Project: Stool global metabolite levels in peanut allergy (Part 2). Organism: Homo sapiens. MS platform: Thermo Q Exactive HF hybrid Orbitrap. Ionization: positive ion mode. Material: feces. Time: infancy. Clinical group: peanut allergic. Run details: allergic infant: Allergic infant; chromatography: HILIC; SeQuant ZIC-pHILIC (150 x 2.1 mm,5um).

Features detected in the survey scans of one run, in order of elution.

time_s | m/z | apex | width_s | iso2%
503 | 227.080 | 1.9e5 | 12 | -
503 | 209.089 | 1.8e5 | 14 | -
503 | 205.046 | 1.6e5 | 9 | -
503 | 163.080 | 1.6e5 | 12 | -
503 | 100.051 | 1.6e5 | 8 | -
503 | 146.981 | 1.6e5 | 39 | -
503 | 143.034 | 1.6e5 | 12 | -
503 | 227.078 | 1.5e5 | 15 | -
503 | 139.022 | 1.3e5 | 11 | -
503 | 367.195 | 1.2e5 | 10 | -
503 | 252.109 | 1.1e5 | 20 | -
503 | 86.061 | 1.0e5 | 12 | -
503 | 382.181 | 1.0e5 | 9 | -
503 | 329.005 | 1.0e5 | 17 | -
505 | 203.139 | 1.6e5 | 15 | -
506 | 196.073 | 1.1e5 | 9 | -
508 | 133.106 | 3.0e5 | 13 | -
508 | 171.150 | 2.1e5 | 39 | -
508 | 157.097 | 1.4e5 | 12 | -
508 | 278.125 | 1.4e5 | 16 | -
509 | 169.098 | 6.9e5 | 32 | -
509 | 129.103 | 5.3e5 | 14 | -
509 | 316.177 | 2.7e5 | 20 | -
509 | 111.056 | 2.7e5 | 9 | -
509 | 209.090 | 2.4e5 | 26 | -
509 | 247.078 | 2.1e5 | 14 | -
509 | 188.092 | 1.9e5 | 17 | -
509 | 238.095 | 1.7e5 | 13 | -
509 | 164.067 | 1.6e5 | 17 | -
509 | 90.056 | 1.6e5 | 23 | -
509 | 74.097 | 1.5e5 | 36 | -
509 | 284.076 | 1.2e5 | 13 | -
509 | 284.162 | 1.2e5 | 15 | -
509 | 268.092 | 1.1e5 | 17 | -
511 | 221.096 | 6.3e5 | 14 | -
511 | 218.122 | 4.7e5 | 20 | -
511 | 171.113 | 4.2e5 | 39 | -
511 | 247.111 | 3.4e5 | 18 | -
511 | 316.174 | 3.2e5 | 17 | -
511 | 234.076 | 2.5e5 | 41 | -
511 | 100.051 | 2.1e5 | 11 | -
511 | 168.087 | 2.0e5 | 18 | -
511 | 213.086 | 1.7e5 | 31 | -
511 | 219.105 | 1.6e5 | 19 | -
511 | 278.122 | 1.6e5 | 18 | -
511 | 105.043 | 1.4e5 | 16 | -
511 | 322.186 | 1.2e5 | 16 | -
511 | 120.066 | 1.2e5 | 30 | -
511 | 167.043 | 1.1e5 | 8 | -
511 | 284.073 | 1.1e5 | 11 | -
511 | 268.089 | 1.1e5 | 12 | -
512 | 194.103 | 2.6e5 | 26 | -
512 | 247.080 | 2.4e5 | 17 | -
512 | 230.113 | 2.2e5 | 30 | -
512 | 238.092 | 1.4e5 | 15 | -
512 | 220.117 | 1.0e5 | 8 | -
514 | 176.092 | 3.8e5 | 41 | -
514 | 245.095 | 3.3e5 | 18 | -
514 | 198.197 | 3.2e5 | 27 | -
514 | 230.115 | 2.2e5 | 31 | -
514 | 85.029 | 1.6e5 | 18 | -
514 | 213.084 | 1.6e5 | 28 | -
514 | 322.189 | 1.2e5 | 20 | -
514 | 210.131 | 1.2e5 | 18 | -
514 | 145.048 | 1.0e5 | 10 | -
516 | 163.133 | 3.4e5 | 41 | -
516 | 178.150 | 3.4e5 | 18 | -
516 | 235.094 | 3.0e5 | 14 | -
516 | 74.061 | 2.2e5 | 17 | -
516 | 487.177 | 2.0e5 | 13 | -
516 | 136.043 | 1.8e5 | 11 | -
516 | 119.017 | 1.7e5 | 14 | -
516 | 192.106 | 1.5e5 | 19 | -
516 | 487.182 | 1.5e5 | 13 | 48
516 | 175.023 | 1.2e5 | 17 | -
517 | 144.983 | 3.1e5 | 26 | -
517 | 304.120 | 1.9e5 | 15 | -
517 | 231.097 | 1.7e5 | 14 | -
517 | 220.118 | 1.3e5 | 23 | -
517 | 136.043 | 1.3e5 | 12 | -
517 | 193.132 | 1.3e5 | 12 | -
517 | 101.072 | 1.1e5 | 17 | -
519 | 261.146 | 5.3e5 | 12 | -
519 | 302.206 | 3.0e5 | 17 | -
519 | 205.118 | 2.9e5 | 12 | -
519 | 235.091 | 2.7e5 | 13 | -
519 | 147.077 | 2.5e5 | 14 | -
519 | 379.188 | 2.3e5 | 15 | -
519 | 245.162 | 1.8e5 | 14 | -
519 | 445.227 | 1.8e5 | 31 | -
519 | 379.192 | 1.7e5 | 15 | -
519 | 173.116 | 1.5e5 | 14 | -
519 | 299.087 | 1.5e5 | 23 | -
519 | 111.056 | 1.4e5 | 13 | -
519 | 503.233 | 1.2e5 | 18 | -
519 | 503.238 | 1.2e5 | 12 | -
519 | 85.029 | 1.1e5 | 14 | -
520 | 131.046 | 6.6e5 | 10 | -
520 | 304.123 | 2.1e5 | 14 | -
520 | 259.094 | 1.5e5 | 21 | -
520 | 180.159 | 1.5e5 | 14 | -
520 | 445.232 | 1.4e5 | 13 | -
520 | 245.160 | 1.3e5 | 18 | -
520 | 220.137 | 1.0e5 | 20 | -
522 | 114.092 | 6.8e5 | 26 | -
522 | 212.065 | 5.6e5 | 12 | -
522 | 261.143 | 3.9e5 | 15 | -
522 | 148.129 | 3.3e5 | 6 | -
522 | 182.068 | 2.5e5 | 13 | -
522 | 302.209 | 2.5e5 | 18 | -
522 | 304.177 | 2.4e5 | 16 | -
522 | 102.092 | 1.5e5 | 12 | -
522 | 194.068 | 1.2e5 | 10 | -
522 | 277.104 | 9.9e4 | 10 | -
522 | 314.161 | 9.9e4 | 15 | -
523 | 239.101 | 4.9e5 | 10 | -
523 | 178.064 | 3.3e5 | 7 | -
523 | 141.066 | 3.2e5 | 23 | -
523 | 285.092 | 3.2e5 | 18 | -
523 | 304.174 | 3.0e5 | 12 | -
523 | 275.125 | 2.8e5 | 14 | -
523 | 256.128 | 2.1e5 | 13 | -
523 | 205.119 | 1.9e5 | 5 | -
523 | 198.197 | 1.9e5 | 19 | -
523 | 214.092 | 1.8e5 | 26 | -
523 | 188.071 | 1.7e5 | 8 | -
523 | 259.091 | 1.4e5 | 18 | -
523 | 299.083 | 1.4e5 | 18 | -
523 | 231.099 | 1.3e5 | 17 | -
523 | 133.061 | 1.2e5 | 15 | -
524 | 285.089 | 4.5e5 | 16 | -
524 | 167.091 | 2.8e5 | 6 | -
524 | 300.340 | 2.5e5 | 10 | -
524 | 323.143 | 2.2e5 | 21 | -
524 | 423.219 | 1.7e5 | 10 | -
524 | 338.106 | 1.1e5 | 18 | -
524 | 173.117 | 1.1e5 | 16 | -
526 | 275.122 | 2.6e5 | 13 | -
526 | 209.090 | 2.2e5 | 24 | -
526 | 323.147 | 1.7e5 | 15 | -
527 | 148.129 | 7.3e5 | 6 | -
527 | 126.055 | 7.2e5 | 11 | -
527 | 197.054 | 4.5e5 | 11 | -
527 | 234.098 | 2.8e5 | 15 | -
527 | 234.078 | 2.8e5 | 44 | -
527 | 225.620 | 2.5e5 | 8 | -
527 | 184.061 | 2.3e5 | 10 | -
527 | 234.135 | 1.8e5 | 19 | -
527 | 258.180 | 1.5e5 | 18 | -
527 | 258.132 | 1.1e5 | 11 | -
527 | 149.081 | 1.1e5 | 20 | -
527 | 217.068 | 1.1e5 | 13 | -
527 | 258.183 | 1.0e5 | 15 | -
529 | 449.234 | 7.3e5 | 16 | -
529 | 100.040 | 7.0e5 | 12 | -
529 | 167.092 | 6.8e5 | 15 | -
529 | 118.051 | 3.7e5 | 10 | -
529 | 206.045 | 3.5e5 | 4 | -
529 | 227.654 | 3.1e5 | 18 | -
529 | 423.214 | 2.1e5 | 22 | -
529 | 187.080 | 1.9e5 | 22 | -
529 | 229.156 | 1.8e5 | 32 | -
529 | 139.059 | 1.7e5 | 15 | -
529 | 824.394 | 1.5e5 | 20 | -
529 | 194.103 | 1.4e5 | 17 | -
529 | 135.085 | 1.2e5 | 10 | -
529 | 155.605 | 1.2e5 | 12 | -
529 | 408.196 | 1.0e5 | 10 | -
529 | 613.811 | 1.0e5 | 13 | -
530 | 234.096 | 2.2e5 | 17 | -
530 | 234.133 | 1.6e5 | 16 | -
530 | 147.669 | 1.6e5 | 13 | -
530 | 98.060 | 1.5e5 | 15 | -
530 | 148.527 | 1.5e5 | 9 | -
530 | 442.195 | 1.4e5 | 18 | -
530 | 395.131 | 1.1e5 | 15 | -
530 | 189.124 | 1.0e5 | 9 | -
530 | 613.317 | 1.0e5 | 13 | -
532 | 113.060 | 5.3e5 | 12 | -
532 | 188.093 | 4.1e5 | 17 | -
532 | 213.099 | 3.1e5 | 19 | -
532 | 102.092 | 3.1e5 | 16 | -
532 | 447.219 | 3.0e5 | 21 | -
532 | 149.094 | 2.8e5 | 15 | -
532 | 465.172 | 2.7e5 | 19 | -
532 | 199.070 | 2.5e5 | 11 | -
532 | 299.145 | 2.5e5 | 13 | -
532 | 74.024 | 2.5e5 | 21 | -
532 | 96.045 | 1.6e5 | 9 | -
532 | 445.232 | 1.4e5 | 11 | -
532 | 345.227 | 1.4e5 | 18 | -
532 | 464.173 | 1.2e5 | 18 | -
533 | 206.045 | 6.6e5 | 13 | -
533 | 198.123 | 5.7e5 | 17 | -
533 | 203.140 | 5.5e5 | 14 | -
533 | 103.124 | 5.0e5 | 42 | -
533 | 369.189 | 4.1e5 | 16 | -
533 | 245.082 | 4.0e5 | 23 | -
533 | 188.092 | 3.4e5 | 19 | -
533 | 118.050 | 3.4e5 | 13 | -
